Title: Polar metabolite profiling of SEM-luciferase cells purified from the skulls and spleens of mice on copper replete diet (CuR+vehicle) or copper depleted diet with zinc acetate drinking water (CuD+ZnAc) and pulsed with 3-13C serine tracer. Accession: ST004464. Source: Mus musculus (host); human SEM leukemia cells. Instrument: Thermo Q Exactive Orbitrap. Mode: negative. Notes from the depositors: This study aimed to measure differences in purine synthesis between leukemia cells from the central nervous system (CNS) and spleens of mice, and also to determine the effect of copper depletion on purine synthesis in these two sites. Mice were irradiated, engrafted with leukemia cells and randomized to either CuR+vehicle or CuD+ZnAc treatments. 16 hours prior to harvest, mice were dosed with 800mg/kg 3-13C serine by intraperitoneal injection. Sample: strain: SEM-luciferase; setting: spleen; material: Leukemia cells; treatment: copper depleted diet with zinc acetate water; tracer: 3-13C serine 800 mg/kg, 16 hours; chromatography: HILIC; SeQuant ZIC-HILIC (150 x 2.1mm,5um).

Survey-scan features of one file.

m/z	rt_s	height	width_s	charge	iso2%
314.887	984	1.1e5	83	-	-
134.973	984	6.8e4	34	-	-
197.977	985	1.8e5	20	-	-
313.932	988	2.5e5	55	-	-
208.935	988	1.9e5	75	-	-
94.984	988	9.3e4	31	-	-
210.041	988	6.9e4	27	-	-
117.020	989	1.2e6	6	-	-
197.996	989	1.5e5	9	-	-
175.033	989	1.3e5	31	-	-
299.881	989	7.7e4	58	-	-
240.052	989	7.2e4	48	-	-
116.072	989	6.8e4	19	-	-
292.892	989	6.4e4	9	-	-
246.024	989	6.1e4	14	-	-
132.868	990	2.9e5	93	-	-
125.900	990	2.1e5	20	-	-
233.925	990	6.6e4	21	-	-
202.073	993	6.9e4	27	-	-
124.988	993	6.3e4	11	-	-
165.997	993	5.8e4	24	-	-
105.019	994	1.0e6	6	-	-
175.017	994	1.3e5	11	-	-
153.990	994	1.1e5	5	-	-
139.976	994	6.9e4	42	-	-
141.056	994	6.4e4	6	-	-
96.970	995	1.5e6	19	-	-
117.020	995	1.3e6	14	-	-
112.988	995	5.4e5	6	-	-
235.954	995	2.7e5	75	-	-
125.900	995	1.5e5	24	-	-
175.032	995	1.1e5	13	-	-
198.000	995	8.0e4	24	-	-
74.007	995	6.5e4	8	-	-
155.947	995	6.3e4	28	-	-
95.014	996	7.5e4	45	-	-
194.940	996	6.4e4	14	-	-
197.996	997	1.7e5	12	-	-
134.865	997	1.6e5	64	-	-
199.025	997	6.6e4	19	-	-
203.093	997	6.2e4	71	-	-
193.036	997	5.8e4	40	-	-
295.886	998	4.4e5	105	-	-
250.948	998	2.1e5	118	-	-
173.119	998	6.4e4	59	-	-
222.041	998	6.0e4	7	-	-
169.099	998	6.0e4	12	-	-
112.988	1000	5.3e5	11	-	-
297.884	1000	4.0e5	44	-	-
136.863	1000	8.3e4	93	-	-
199.098	1000	7.5e4	37	-	-
136.892	1000	6.4e4	28	-	-
175.017	1001	1.1e5	17	-	-
197.980	1002	1.7e5	9	-	-
127.004	1003	1.4e6	11	-	-
114.936	1004	5.9e4	22	-	-
401.961	1007	1.7e5	21	-	-
228.994	1007	1.7e5	33	-	-
197.997	1007	1.6e5	28	-	-
425.972	1007	1.4e5	17	-	-
175.017	1009	9.8e4	18	-	-
124.988	1011	5.9e4	14	-	-
117.020	1014	1.2e6	11	-	-
172.026	1014	7.5e4	28	-	-
158.976	1014	7.2e4	19	-	-
309.172	1014	6.8e4	6	-	-
269.249	1014	6.6e4	40	-	-
243.180	1016	6.6e4	40	-	-
159.103	1016	6.0e4	19	-	-
125.900	1017	2.1e5	22	-	-
254.955	1017	6.4e4	18	-	-
138.056	1017	5.8e4	34	-	-
165.031	1018	7.7e4	59	-	-
210.965	1018	5.8e4	12	-	-
164.989	1018	5.8e4	11	-	-
214.072	1021	6.8e4	20	-	-
112.988	1022	4.7e5	6	-	-
94.978	1022	6.0e4	8	-	-
268.977	1026	7.4e4	34	-	-
155.000	1027	6.8e5	21	-	-
197.977	1027	1.5e5	8	-	-
210.041	1027	6.2e4	32	-	-
105.020	1028	1.1e6	18	-	-
89.025	1028	1.1e6	13	-	-
125.900	1028	2.2e5	12	-	-
106.041	1028	2.0e5	13	-	-
94.984	1030	6.5e4	14	-	-
99.009	1032	1.1e6	11	-	-
180.067	1032	6.5e4	11	-	-
160.026	1033	6.4e4	26	-	-
112.988	1035	4.9e5	15	-	-
105.020	1036	1.1e6	6	-	-
153.990	1036	8.3e4	9	-	-
114.936	1040	6.6e4	9	-	-
105.019	1041	9.5e5	7	-	-
100.986	1043	1.5e6	31	-	-
99.009	1046	1.1e6	9	-	-
